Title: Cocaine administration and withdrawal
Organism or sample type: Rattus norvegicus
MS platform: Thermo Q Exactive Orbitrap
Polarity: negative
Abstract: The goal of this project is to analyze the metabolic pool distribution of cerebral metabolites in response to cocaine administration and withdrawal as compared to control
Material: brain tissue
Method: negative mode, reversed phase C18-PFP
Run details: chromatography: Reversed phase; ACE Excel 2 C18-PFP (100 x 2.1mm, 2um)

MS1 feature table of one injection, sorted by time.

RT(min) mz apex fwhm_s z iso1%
1.61 383.2 2.2e4 2 1 27
1.61 228.1 1.3e4 2 - -
1.61 134.1 6.5e3 2 - -
1.61 217.1 5.7e3 2 - -
1.61 393.1 1.5e4 3 1 23
1.61 435.1 1.0e4 3 - -
1.61 876.3 8.8e3 2 1 49
1.62 245.0 1.4e4 2 1 14
1.62 419.2 1.3e4 2 - -
1.62 436.2 9.4e3 2 - -
1.62 445.2 7.8e3 2 - -
1.62 325.2 6.4e3 3 - -
1.62 162.0 5.9e3 2 - -
1.63 291.1 1.7e4 2 1 16
1.63 542.3 1.6e4 3 1 24
1.63 590.0 1.2e4 2 - -
1.63 137.0 9.1e3 4 - -
1.63 677.3 8.7e3 2 1 47
1.64 619.1 1.6e4 2 1 35
1.64 442.1 6.8e3 3 - -
1.64 386.2 5.7e3 3 - -
1.64 689.1 5.6e3 2 1 55
1.64 581.2 5.5e3 2 - -
1.64 210.0 3.4e4 2 1 16
1.64 164.0 2.4e4 2 - -
1.64 316.1 1.5e4 2 1 35
1.64 192.1 9.5e3 2 - -
1.64 650.3 7.6e3 2 - -
1.65 437.2 3.8e4 2 1 21
1.66 955.4 1.5e4 2 1 51
1.66 269.0 1.0e4 2 - -
1.66 520.0 8.5e3 3 - -
1.66 466.3 7.7e3 2 - -
1.66 242.1 7.6e3 3 - -
1.67 250.1 4.3e4 2 - -
1.67 266.2 1.8e4 2 - -
1.67 475.2 1.3e4 2 - -
1.67 227.1 9.9e3 2 - -
1.67 175.1 7.8e3 4 - -
1.67 350.1 6.6e3 1 - -
1.68 400.1 3.5e4 2 1 28
1.68 176.1 2.9e4 5 1 13
1.68 160.0 2.2e4 2 - -
1.68 395.2 1.9e4 2 - -
1.68 259.1 1.7e4 2 1 22
1.68 488.1 2.0e4 4 1 34
1.68 635.4 1.1e4 2 1 31
1.68 207.1 6.4e3 1 - -
1.68 263.2 6.3e3 2 - -
1.68 467.1 5.6e3 3 - -
1.69 314.1 1.6e4 4 - -
1.69 229.1 1.1e4 3 - -
1.69 739.0 9.9e3 3 1 41
1.69 858.0 6.8e3 4 1 39
1.69 315.1 6.3e3 3 - -
1.69 244.1 6.2e3 7 - -
1.69 634.7 5.5e3 3 - -
1.70 194.1 1.9e4 2 - -
1.70 331.2 1.7e4 2 1 19
1.70 274.1 1.1e4 2 1 18
1.71 499.2 3.9e4 3 1 31
1.71 257.2 2.0e4 2 - -
1.71 281.2 9.2e3 2 - -
1.71 447.3 8.8e3 2 1 29
1.71 496.3 8.6e3 4 - -
1.71 454.3 7.9e3 3 - -
1.72 258.1 3.5e4 2 - -
1.72 854.1 1.3e4 2 1 55
1.72 221.2 6.4e3 2 - -
1.72 400.1 2.9e4 2 - -
1.72 410.2 2.3e4 2 1 26
1.73 288.1 1.3e4 2 - -
1.73 469.3 1.0e4 2 1 27
1.74 383.1 2.7e4 2 1 31
1.74 256.3 1.7e4 4 - -
1.74 650.8 7.5e3 5 - -
1.74 396.2 6.8e3 2 - -
1.74 289.1 6.2e3 3 - -
1.75 535.0 3.7e4 2 1 28
1.75 365.1 1.2e4 2 1 34
1.75 557.1 1.1e4 3 1 42
1.75 692.2 1.1e4 4 1 52
1.75 696.1 8.5e3 2 1 34
1.75 548.1 7.7e3 3 - -
1.75 630.1 6.4e3 2 - -
1.75 559.1 6.4e3 3 - -
1.75 694.0 1.3e4 2 1 28
1.76 313.1 3.4e4 2 - -
1.76 499.2 2.6e4 2 - -
1.76 560.0 1.5e4 2 1 31
1.76 541.8 1.0e4 3 - -
1.76 220.2 8.4e3 2 - -
1.76 782.3 6.0e3 3 1 49
1.77 206.1 1.6e4 2 - -
1.77 606.2 7.4e3 3 - -
1.77 352.1 7.3e3 3 - -
1.77 200.1 6.7e3 4 - -
1.78 661.8 3.4e4 2 1 21
1.78 190.1 1.6e4 2 1 17
1.78 130.1 1.4e4 2 - -
